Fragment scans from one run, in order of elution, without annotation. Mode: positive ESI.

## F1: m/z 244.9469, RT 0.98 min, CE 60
55.9353 <27>
84.0815 <3>
84.9603 <3>
88.9909 <7>
100.0768 <3>
105.0038 <3>
107.0012 <7>
118.9861 <10>
119.9868 <4>
134.9989 <12>
136.0000 <14>
136.9967 <89>
137.9974 <64>
146.9814 <3>
153.0095 <7>
154.0104 <9>
155.0071 <60>
156.0079 <42>
162.9940 <12>
163.9947 <7>
164.9916 <80>
165.9922 <69>
166.9487 <4>
181.9359 <14>
182.9438 <10>
183.9512 <12>
190.9890 <8>
192.9867 <42>
193.9877 <36>
203.9720 <8>
209.9308 <8>
219.9844 <3>
220.9815 <92>
221.9314 <41>
221.9828 <100>
239.9420 <4>

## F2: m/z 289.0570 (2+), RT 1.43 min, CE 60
53.0396 <13>
55.0188 <8>
56.9432 <11>
57.0345 <12>
60.0565 <7>
61.0293 <21>
68.0504 <8>
69.0344 <49>
70.0660 <74>
71.0500 <7>
72.0817 <11>
72.9379 <33>
73.0293 <10>
81.0343 <26>
84.0815 <18>
85.0292 <100>
90.9484 <31>
97.0290 <52>
108.9588 <7>
109.0288 <11>
114.0665 <7>
116.0710 <9>
127.0393 <17>
128.9637 <7>
132.9585 <75>
144.9585 <20>
145.0497 <8>
150.9692 <24>
158.9742 <13>
162.9689 <13>
174.9691 <58>
186.9690 <20>
198.9685 <14>
216.9791 <9>
234.9904 <22>
277.0010 <21>

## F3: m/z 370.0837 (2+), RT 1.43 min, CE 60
53.0395 <9>
55.0188 <4>
56.9432 <4>
57.0344 <11>
61.0294 <18>
69.0344 <44>
71.0500 <3>
72.9380 <18>
73.0293 <8>
81.0342 <22>
85.0292 <100>
86.0326 <4>
90.9484 <16>
92.3061 <11>
97.0290 <34>
99.0447 <4>
102.9482 <4>
104.9640 <4>
109.0288 <11>
127.0392 <10>
131.9615 <3>
132.9585 <76>
144.9587 <22>
145.0497 <8>
150.9690 <15>
158.9740 <11>
162.9694 <8>
168.9595 <3>
170.9736 <5>
174.9692 <48>
186.9692 <35>
198.9687 <32>
216.9803 <11>
234.9907 <17>
277.0006 <33>
337.0201 <14>

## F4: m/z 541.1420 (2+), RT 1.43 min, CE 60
81.0341 <17>
85.0291 <100>
86.0324 <5>
87.0448 <3>
90.9484 <16>
92.3064 <4>
97.0290 <31>
99.0445 <5>
102.9482 <3>
104.9639 <5>
109.0289 <7>
127.0393 <25>
128.9637 <8>
132.9585 <71>
144.9584 <24>
145.0497 <21>
146.9739 <3>
150.9690 <22>
156.9586 <6>
158.9738 <16>
162.9693 <13>
170.9740 <7>
174.9689 <52>
186.9690 <41>
198.9689 <42>
204.9796 <8>
210.9689 <6>
216.9798 <16>
234.9901 <22>
277.0005 <38>
288.9993 <3>
295.0114 <7>
337.0217 <38>
379.0314 <7>
397.0415 <11>
457.0650 <3>

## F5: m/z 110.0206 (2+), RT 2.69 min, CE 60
55.9353 <2>
72.9380 <15>
77.9994 <3>
86.5063 <3>
87.0047 <100>
87.5062 <4>
88.0050 <7>
90.9483 <9>
96.0100 <23>
97.0100 <8>
98.5126 <5>
113.9641 <65>
115.9644 <6>
116.9726 <2>
131.9745 <31>
133.9751 <2>

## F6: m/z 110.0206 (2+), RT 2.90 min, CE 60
55.9353 <3>
72.9379 <20>
75.4970 <2>
77.9992 <3>
87.0047 <100>
87.5064 <5>
90.9484 <11>
96.0100 <28>
97.0101 <3>
98.5128 <4>
113.9641 <81>
115.9645 <2>
131.9745 <31>

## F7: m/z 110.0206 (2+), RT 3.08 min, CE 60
55.9353 <3>
72.9379 <18>
75.4969 <2>
77.9994 <3>
86.5061 <3>
87.0047 <100>
87.5061 <6>
88.0052 <2>
90.9483 <10>
96.0099 <28>
97.0101 <3>
98.5126 <7>
113.9641 <78>
115.9642 <3>
131.9745 <36>

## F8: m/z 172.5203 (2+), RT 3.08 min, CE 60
50.1031 <3>
54.9022 <3>
55.9353 <38>
65.0395 <19>
66.6134 <3>
68.9430 <39>
70.0660 <4>
71.9301 <63>
72.9380 <82>
79.9179 <3>
84.0814 <5>
86.0977 <4>
89.9406 <44>
90.9037 <18>
90.9482 <21>
92.0501 <60>
107.1840 <4>
107.9506 <48>
109.9691 <21>
113.9641 <54>
116.0498 <20>
119.0860 <4>
125.9612 <44>
128.9509 <6>
130.9664 <32>
131.9746 <30>
133.0523 <9>
138.0093 <8>
144.0441 <4>
148.0396 <100>
148.9771 <82>
149.9785 <5>
161.0475 <17>
162.0552 <26>
175.6618 <4>
248.4498 <4>

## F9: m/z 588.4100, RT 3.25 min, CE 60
70.0660 <1>
74.0635 <1>
94.1133 <1>
147.0999 <1>
588.4097 <100>

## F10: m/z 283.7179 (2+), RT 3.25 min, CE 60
55.0552 <4>
61.0116 <3>
67.0552 <3>
69.0708 <18>
79.0551 <13>
84.0817 <5>
96.0814 <21>
97.0654 <4>
113.1079 <6>
114.0918 <100>
115.0952 <4>
209.1649 <6>
227.1757 <2>
322.2488 <4>
453.3447 <3>

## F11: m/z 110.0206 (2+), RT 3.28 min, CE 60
55.9354 <2>
72.9380 <20>
77.9994 <4>
86.5064 <3>
87.0048 <100>
87.5063 <6>
88.0051 <2>
90.9484 <10>
96.0100 <25>
97.0102 <2>
98.5126 <8>
113.9641 <75>
114.9662 <2>
115.9642 <3>
131.9745 <33>
154.9908 <2>

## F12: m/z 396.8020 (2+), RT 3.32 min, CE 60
69.0708 <16>
79.0550 <10>
96.0814 <22>
97.0653 <3>
113.1078 <7>
114.0918 <100>
115.0952 <5>
209.1649 <7>
226.1915 <2>
228.1598 <4>
322.2486 <3>
435.3333 <2>

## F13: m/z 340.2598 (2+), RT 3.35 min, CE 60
55.0552 <4>
69.0708 <16>
79.0551 <11>
96.0814 <18>
97.0654 <3>
113.1077 <5>
114.0918 <100>
115.0952 <5>
209.1650 <6>
228.1598 <2>
322.2479 <3>
435.3348 <2>
453.3441 <3>

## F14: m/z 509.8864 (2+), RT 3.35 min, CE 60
79.0551 <11>
92.3066 <2>
96.0814 <30>
97.0652 <3>
113.1078 <10>
114.0918 <100>
115.0950 <4>
209.1651 <12>
226.1915 <3>
227.1755 <3>
228.1597 <7>
322.2485 <4>
339.2762 <2>
341.2432 <4>
435.3327 <2>
548.4201 <2>
565.4469 <3>
678.5257 <3>
679.5233 <2>

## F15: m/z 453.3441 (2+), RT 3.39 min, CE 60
69.0707 <15>
79.0550 <11>
96.0814 <24>
97.0653 <3>
113.1078 <10>
114.0918 <100>
115.0951 <4>
209.1650 <10>
226.1915 <3>
227.1760 <3>
228.1598 <6>
322.2487 <3>
341.2428 <3>
435.3338 <2>
565.4451 <2>

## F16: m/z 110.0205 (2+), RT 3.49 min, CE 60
55.9353 <3>
72.9379 <21>
77.9993 <5>
87.0047 <100>
87.5064 <5>
88.0048 <3>
90.9484 <10>
96.0099 <23>
97.0102 <3>
98.5126 <8>
113.9641 <74>
115.9642 <3>
131.9744 <29>

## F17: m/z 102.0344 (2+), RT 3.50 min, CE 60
56.0504 <3>
56.9657 <100>
58.0660 <29>
58.5055 <4>
60.0453 <10>
61.0405 <22>
67.5107 <22>
74.0608 <5>
74.0972 <5>
76.5160 <20>
79.0186 <17>
88.0238 <20>

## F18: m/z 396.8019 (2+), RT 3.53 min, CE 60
67.0551 <20>
68.0504 <3>
69.0708 <24>
70.0660 <54>
72.0817 <13>
79.0550 <26>
81.0706 <11>
84.0815 <4>
87.0923 <7>
88.0764 <18>
91.0549 <17>
93.0705 <8>
95.0498 <4>
95.0862 <6>
96.0814 <20>
97.0653 <4>
105.0703 <8>
105.1027 <9>
107.0497 <4>
107.0860 <3>
113.1079 <6>
114.0918 <100>
115.0948 <5>
117.0705 <7>
129.0700 <3>
131.0859 <5>
145.1008 <4>
147.0805 <3>
209.1650 <6>
226.1906 <3>
227.1758 <3>
228.1595 <3>
322.2484 <3>
344.2574 <3>
361.2862 <7>
379.2964 <13>

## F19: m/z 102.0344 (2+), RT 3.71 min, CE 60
56.0504 <4>
56.9657 <100>
58.0661 <44>
58.5055 <5>
60.0453 <15>
61.0405 <33>
61.0486 <5>
67.5108 <25>
74.0609 <5>
74.0972 <7>
76.5159 <19>
79.0185 <17>
85.5213 <4>
88.0238 <17>

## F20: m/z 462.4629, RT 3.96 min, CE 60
57.0708 <8>
116.1438 <18>
200.2374 <100>

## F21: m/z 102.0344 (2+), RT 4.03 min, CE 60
56.9657 <100>
57.0709 <2>
58.0661 <41>
58.5056 <2>
60.0453 <31>
61.0406 <55>
61.0487 <7>
67.5107 <26>
74.0609 <8>
74.0973 <5>
76.5160 <21>
79.0186 <13>
88.0239 <21>
90.5268 <2>

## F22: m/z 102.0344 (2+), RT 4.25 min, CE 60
56.0504 <2>
56.9657 <100>
58.0661 <41>
58.5054 <3>
60.0453 <34>
61.0405 <64>
61.0488 <10>
67.5108 <23>
74.0610 <9>
74.0972 <10>
76.5160 <22>
79.0187 <20>
85.0291 <4>
88.0238 <15>
92.3030 <2>

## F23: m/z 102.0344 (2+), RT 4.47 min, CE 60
56.0504 <2>
56.9657 <100>
58.0660 <53>
58.5055 <5>
60.0453 <39>
61.0405 <71>
61.0487 <12>
67.5107 <26>
74.0609 <11>
74.0972 <10>
76.5160 <19>
79.0186 <19>
85.0292 <2>
88.0238 <22>
90.5265 <2>

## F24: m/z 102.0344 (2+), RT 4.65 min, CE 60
56.0503 <2>
56.9657 <100>
57.0708 <2>
58.0661 <57>
58.5054 <3>
60.0453 <34>
61.0405 <57>
61.0486 <11>
67.5107 <25>
70.0135 <2>
72.0816 <2>
74.0609 <7>
74.0972 <8>
76.5159 <28>
79.0186 <16>
85.0291 <3>
85.5211 <6>
88.0238 <21>
92.3061 <3>

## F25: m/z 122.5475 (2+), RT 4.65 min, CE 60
56.9657 <100>
58.5055 <6>
67.5108 <27>
70.0134 <5>
76.5160 <21>
79.0187 <59>
79.0551 <4>
79.5204 <3>
81.0706 <3>
88.0239 <62>
88.5257 <3>
90.5265 <8>
95.0498 <6>
97.0291 <5>
99.5318 <6>
105.0340 <2>
105.0704 <5>
107.0735 <7>

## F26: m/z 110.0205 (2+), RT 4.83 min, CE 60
72.9380 <15>
74.9983 <2>
77.9994 <3>
86.5064 <4>
87.0048 <100>
87.5061 <6>
88.0048 <5>
90.9484 <8>
96.0099 <26>
97.0100 <6>
98.5127 <13>
113.9641 <67>
115.9646 <4>
131.9745 <31>
154.9906 <3>

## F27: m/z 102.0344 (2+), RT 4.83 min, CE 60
56.0505 <3>
56.9657 <100>
58.0661 <58>
58.5055 <6>
60.0453 <40>
61.0405 <68>
61.0486 <11>
67.5108 <24>
74.0609 <8>
74.0973 <10>
76.5159 <21>
79.0186 <19>
85.5211 <2>
88.0239 <23>
92.3048 <5>

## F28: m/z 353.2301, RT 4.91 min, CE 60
55.0552 <7>
67.0552 <11>
69.0343 <5>
79.0550 <10>
91.0552 <9>
105.0713 <5>
108.0368 <5>
115.0548 <5>
172.1864 <6>
335.2185 <6>
353.2298 <100>

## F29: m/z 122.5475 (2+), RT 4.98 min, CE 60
56.9657 <100>
58.5054 <7>
67.5107 <28>
70.0133 <6>
76.5160 <21>
79.0186 <59>
79.0550 <5>
81.0707 <4>
88.0238 <59>
88.5259 <2>
90.5265 <9>
95.0498 <8>
97.0290 <4>
99.5317 <6>
105.0342 <2>
105.0704 <4>
107.0735 <7>

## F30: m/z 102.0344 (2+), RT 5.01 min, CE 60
56.0504 <4>
56.9657 <100>
57.0708 <4>
58.0661 <70>
58.5056 <4>
60.0453 <43>
61.0405 <67>
61.0487 <9>
67.5107 <21>
74.0607 <8>
74.0973 <11>
76.5160 <22>
79.0186 <24>
85.0294 <2>
88.0238 <25>
92.3061 <3>
97.0291 <2>
198.1246 <2>

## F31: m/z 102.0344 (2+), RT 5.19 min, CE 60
56.0505 <3>
56.9657 <100>
57.0708 <2>
58.0661 <63>
58.5057 <2>
60.0453 <43>
61.0405 <59>
61.0487 <13>
67.5108 <21>
74.0609 <5>
74.0973 <11>
76.5160 <26>
77.1405 <2>
79.0186 <16>
79.3259 <2>
88.0239 <20>
132.1512 <3>

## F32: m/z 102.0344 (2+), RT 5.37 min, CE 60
56.0504 <3>
56.9658 <100>
57.0707 <4>
58.0661 <58>
60.0453 <46>
61.0406 <60>
61.0487 <13>
67.5108 <19>
74.0609 <4>
74.0972 <12>
76.5160 <26>
79.0186 <13>
88.0237 <22>
92.3053 <11>

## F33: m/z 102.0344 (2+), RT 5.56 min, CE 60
56.0505 <4>
56.9657 <100>
57.0706 <3>
58.0661 <74>
58.5055 <3>
60.0453 <41>
61.0405 <61>
61.0486 <13>
67.5107 <24>
74.0608 <10>
74.0972 <12>
76.5160 <23>
79.0186 <18>
84.0815 <2>
88.0238 <22>

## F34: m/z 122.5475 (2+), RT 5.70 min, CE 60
56.9657 <100>
58.5055 <5>
67.5107 <28>
70.0133 <5>
76.5160 <22>
79.0187 <60>
79.0549 <5>
79.5206 <2>
81.0706 <4>
88.0238 <57>
88.5257 <3>
90.5266 <8>
95.0497 <5>
97.0291 <4>
99.5317 <7>
105.0341 <3>
105.0704 <4>
107.0736 <7>

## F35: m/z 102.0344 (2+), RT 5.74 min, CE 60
56.0505 <3>
56.9657 <100>
57.0709 <3>
58.0661 <76>
58.5055 <6>
60.0453 <45>
61.0405 <64>
61.0486 <12>
67.5108 <30>
74.0608 <7>
74.0974 <12>
76.5160 <22>
79.0186 <25>
84.0451 <2>
84.0818 <5>
88.0239 <23>
92.3037 <6>

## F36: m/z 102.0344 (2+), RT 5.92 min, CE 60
56.0504 <6>
56.9657 <100>
58.0661 <82>
58.5055 <3>
60.0453 <48>
61.0405 <56>
61.0487 <14>
67.5108 <28>
72.0816 <2>
74.0609 <8>
74.0973 <16>
76.5160 <19>
79.0187 <19>
84.0815 <3>
85.0292 <2>
88.0239 <19>
90.5266 <2>
92.3062 <7>

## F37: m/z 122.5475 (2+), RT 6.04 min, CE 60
56.9658 <100>
58.5055 <7>
67.5108 <30>
70.0134 <7>
76.5160 <20>
79.0187 <61>
79.0551 <4>
88.0239 <59>
88.5260 <3>
90.5266 <8>
95.0499 <6>
97.0292 <4>
99.5318 <9>
105.0343 <2>
105.0704 <4>
107.0735 <7>

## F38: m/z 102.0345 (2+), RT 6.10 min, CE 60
56.9657 <100>
57.0709 <3>
58.0660 <92>
58.5055 <2>
59.0614 <2>
60.0453 <46>
61.0406 <70>
61.0487 <13>
62.1560 <2>
67.5107 <15>
72.0816 <2>
74.0609 <10>
74.0972 <13>
74.4501 <2>
76.5160 <15>
77.3535 <2>
79.0187 <18>
84.3626 <2>
88.0238 <21>
99.5313 <2>
121.9154 <2>
142.3059 <2>
143.7707 <2>

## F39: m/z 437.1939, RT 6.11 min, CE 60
57.0709 <2>
91.0546 <4>
93.0705 <3>
437.1931 <100>

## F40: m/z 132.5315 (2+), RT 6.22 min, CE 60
57.9356 <2>
59.9311 <9>
79.9974 <4>
88.0049 <14>
88.5075 <6>
89.0026 <100>
89.5037 <6>
90.0011 <6>
91.0550 <2>
97.0102 <12>
97.5121 <9>
98.0078 <98>
98.5091 <7>
99.0063 <6>
99.5129 <5>
100.0141 <2>
100.5105 <36>
101.0118 <3>
101.5092 <3>
104.9523 <2>
105.0705 <2>
107.0131 <9>
109.5157 <14>
112.0180 <5>
115.9644 <14>
116.9725 <3>
117.9599 <72>
118.9679 <25>
119.9576 <5>
135.9703 <24>
140.9758 <5>
158.9858 <3>

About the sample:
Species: Rattus norvegicus
Acquired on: Thermo Q Exactive Orbitrap
Health: healthy control
Treatment: normal saline (control)
Material: feces
This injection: sample source: normal saline; duration: 2 weeks; chromatography: Reversed phase; ACQUITY UPLC HSS T3 (100 x 2.1mm, 1.8um)
Study: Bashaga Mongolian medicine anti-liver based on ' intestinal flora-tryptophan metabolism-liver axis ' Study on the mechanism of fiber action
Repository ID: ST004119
